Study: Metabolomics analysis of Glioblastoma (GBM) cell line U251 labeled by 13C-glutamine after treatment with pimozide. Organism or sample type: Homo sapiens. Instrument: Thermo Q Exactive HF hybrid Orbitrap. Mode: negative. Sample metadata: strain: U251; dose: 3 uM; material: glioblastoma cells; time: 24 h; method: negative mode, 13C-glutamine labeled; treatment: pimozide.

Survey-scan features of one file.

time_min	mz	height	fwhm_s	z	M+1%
1.03	134.865	7.6e6	0	-	-
1.03	132.868	6.9e6	0	-	-
1.03	136.863	2.6e6	0	-	-
1.04	102.957	4.3e7	1	1	1
1.04	112.986	1.2e7	1	1	2
1.04	124.007	6.5e6	1	-	-
1.04	179.056	3.4e6	1	1	6
1.04	104.035	2.4e6	3	-	-
1.04	225.061	1.3e7	1	1	8
1.04	218.066	7.6e6	1	-	-
1.04	286.861	3.8e6	1	-	-
1.04	288.858	3.8e6	1	-	-
1.04	228.903	2.7e6	1	-	-
1.04	278.829	1.1e7	1	-	-
1.04	154.062	9.9e6	1	1	5
1.04	276.832	8.9e6	1	-	-
1.04	220.871	5.6e6	1	-	-
1.04	218.874	5.3e6	1	-	-
1.04	280.826	5.1e6	1	-	-
1.04	336.788	3.5e6	1	-	-
1.04	186.038	3.4e6	1	-	-
1.04	160.915	3.2e6	1	-	-
1.04	294.803	2.8e6	1	-	-
1.04	338.785	2.4e6	1	-	-
1.04	334.791	2.4e6	1	-	-
1.04	162.912	2.3e6	1	-	-
1.04	346.817	2.0e6	1	-	-
1.04	292.806	1.9e6	1	-	-
1.04	394.747	1.8e6	1	-	-
1.04	291.119	1.8e6	1	-	-
1.04	92.928	1.9e8	3	-	-
1.04	94.925	1.3e8	3	-	-
1.04	96.922	2.3e7	2	-	-
1.04	150.887	1.8e7	2	-	-
1.04	108.902	7.6e6	4	-	-
1.04	176.010	5.4e6	1	1	3
1.05	110.899	5.5e6	3	-	-
1.05	212.839	5.1e6	2	-	-
1.05	268.800	2.4e7	2	-	-
1.05	152.884	1.8e7	2	-	-
1.05	266.803	1.6e7	2	-	-
1.05	270.798	1.6e7	2	-	-
1.05	210.842	1.1e7	2	-	-
1.05	208.845	7.9e6	2	-	-
1.05	326.759	6.8e6	2	-	-
1.05	284.774	6.2e6	2	-	-
1.05	154.881	5.8e6	2	-	-
1.05	282.777	3.7e6	2	-	-
1.05	324.762	3.5e6	2	-	-
1.05	384.718	2.9e6	2	-	-
1.05	386.715	2.8e6	2	-	-
1.05	342.733	2.5e6	2	-	-
1.05	444.673	2.4e6	2	-	-
1.05	330.753	2.4e6	2	-	-
1.05	502.632	2.3e6	2	1	5
1.05	442.676	2.2e6	2	-	-
1.05	344.730	2.1e6	2	-	-
1.05	328.756	6.1e6	2	-	-
1.05	272.795	4.9e6	2	-	-
1.05	286.772	4.4e6	3	-	-
1.05	226.816	1.9e6	2	-	-
1.06	441.868	2.0e6	2	-	-
1.06	150.079	1.3e8	3	-	-
1.06	215.033	3.4e7	4	1	8
1.06	208.037	1.3e7	3	-	-
1.06	265.995	9.0e6	2	-	-
1.06	186.055	7.1e6	3	-	-
1.06	61.988	6.9e6	8	-	-
1.06	132.068	6.3e6	2	-	-
1.06	165.040	5.6e6	3	-	-
1.06	267.992	5.4e6	3	-	-
1.06	173.104	4.9e6	2	1	7
1.06	325.951	4.8e6	3	-	-
1.06	323.954	4.1e6	3	-	-
1.06	149.075	3.7e6	3	-	-
1.06	210.035	2.8e6	2	-	-
1.06	145.062	3.8e6	3	-	-
1.06	188.052	2.3e6	3	-	-
1.06	406.876	1.8e6	3	-	-
1.07	288.962	9.0e6	5	-	-
1.07	290.958	5.5e6	5	-	-
1.07	136.044	3.8e6	3	-	-
1.07	212.887	3.7e6	13	-	-
1.07	246.977	3.3e6	4	-	-
1.07	224.995	2.3e6	4	-	-
1.07	346.921	2.1e6	4	-	-
1.07	348.917	2.0e6	4	-	-
1.07	304.936	1.9e6	4	-	-
1.07	231.003	2.3e7	5	-	-
1.07	211.018	1.5e7	5	-	-
1.07	225.986	9.9e6	5	1	14
1.07	245.043	7.1e6	3	1	8
1.07	132.030	4.4e6	3	-	-
1.07	217.048	3.5e6	3	-	-
1.07	283.945	3.4e6	5	-	-
1.07	266.980	3.4e6	4	-	-
1.07	285.942	2.2e6	5	-	-
1.08	228.997	1.8e6	5	-	-
1.08	80.975	2.7e6	10	-	-
1.08	292.072	4.1e6	3	-	-
1.08	118.051	2.3e7	4	1	5
1.08	195.051	2.3e7	4	1	6
1.08	275.053	2.3e6	4	-	-
1.09	132.946	7.0e6	14	-	-
1.09	135.030	2.3e7	2	1	4
1.09	96.970	2.4e7	20	-	-
1.09	275.124	3.1e6	4	1	15
1.09	187.038	1.9e6	3	-	-
1.10	152.996	3.5e6	5	-	-
1.10	131.045	2.3e6	4	-	-
1.10	105.066	1.8e6	5	-	-
1.10	151.063	3.6e8	5	-	-
1.10	146.046	1.4e8	5	-	-
1.10	209.021	4.5e7	5	-	-
1.10	133.052	2.7e7	5	-	-
1.10	106.069	2.1e7	5	-	-
1.10	204.004	1.8e7	5	1	7
1.10	128.035	1.1e7	5	1	7
1.10	102.056	9.5e6	5	-	-
1.10	233.000	7.5e6	5	-	-
1.10	271.021	5.6e6	5	-	-
1.10	148.053	5.1e6	5	-	-
1.10	173.045	4.1e6	5	1	12
1.10	207.014	3.7e6	5	-	-
1.10	320.097	3.7e6	3	1	7
1.10	153.067	3.0e6	4	-	-
1.10	347.096	2.7e6	4	-	-
1.10	342.079	2.3e6	3	-	-
1.10	293.003	1.9e6	5	-	-
1.10	149.056	2.7e7	5	-	-
1.10	150.060	1.2e7	5	-	-
1.10	325.114	4.4e6	3	-	-
1.11	147.049	8.9e6	5	-	-
1.12	189.052	2.0e6	4	-	-
1.12	384.080	2.9e6	3	-	-
1.13	78.959	4.5e6	11	-	-
1.13	232.010	2.2e6	6	-	-
1.13	210.028	1.3e7	6	-	-
1.13	481.977	2.6e6	5	-	-
1.13	132.868	4.9e6	2	-	-
1.13	134.865	4.6e6	2	-	-
1.13	160.842	2.3e8	11	-	-
1.13	162.839	2.2e8	11	1	2
1.13	158.847	1.4e7	11	-	-
1.13	166.833	7.4e6	11	-	-
1.13	161.842	5.3e6	11	-	-
1.14	166.975	2.7e6	6	-	-
1.14	164.039	1.8e6	4	-	-
1.17	154.928	1.1e7	14	-	-
1.18	565.048	1.4e7	3	1	17
1.18	587.029	5.2e6	3	1	15
1.18	579.026	3.9e6	4	1	19
1.18	402.994	2.2e6	4	1	8
1.18	644.989	1.8e6	3	1	18
1.20	308.098	8.9e6	6	1	12
1.20	156.925	3.7e6	14	-	-
1.21	168.991	2.2e6	6	-	-
1.22	326.759	1.8e6	9	-	-
1.23	105.019	1.8e6	4	-	-
1.24	287.052	2.8e6	2	1	13
1.24	271.999	1.0e7	4	1	7
1.24	293.981	3.1e6	3	-	-
1.25	256.059	8.7e6	2	1	9
1.25	197.808	7.0e7	8	1	2
1.25	201.802	6.8e6	8	1	2
1.25	193.816	3.3e6	8	-	-
1.26	195.811	5.7e7	8	1	2
1.27	188.021	3.8e6	2	-	-
1.27	130.062	1.5e7	3	1	4
1.27	88.040	9.3e6	3	1	3
1.27	166.039	6.5e6	3	1	4
1.29	759.127	2.1e6	2	1	25
1.29	203.067	6.1e6	3	1	8
1.30	160.062	4.2e7	3	1	6
1.30	176.056	1.1e7	4	1	7
1.30	158.046	2.2e6	4	-	-
1.30	606.074	7.0e7	3	1	20
1.30	628.056	1.7e7	3	1	21
1.30	686.016	2.9e6	3	-	-
1.30	628.558	2.2e6	2	1	27
1.31	192.034	4.7e6	2	1	8
1.32	132.012	2.5e6	2	-	-
1.32	289.069	1.9e6	2	1	11
1.35	197.808	3.8e7	3	1	2
1.35	195.811	3.1e7	3	1	2
1.35	193.815	1.9e6	3	-	-
1.35	201.802	3.7e6	3	-	-
1.35	268.800	3.0e6	3	-	-
1.35	270.797	1.8e6	3	-	-
1.35	266.803	1.8e6	3	-	-
1.36	102.957	7.5e6	28	-	-
1.36	104.954	2.5e6	27	-	-
1.38	155.046	5.6e6	1	1	7
1.38	153.982	1.8e6	1	-	-
1.38	192.051	3.8e6	1	1	7
1.38	132.030	2.2e6	3	1	3
1.38	162.041	2.1e7	2	1	5
1.38	585.929	2.9e6	6	1	18
1.38	191.020	2.7e6	4	1	7
1.38	504.942	2.4e6	3	-	-
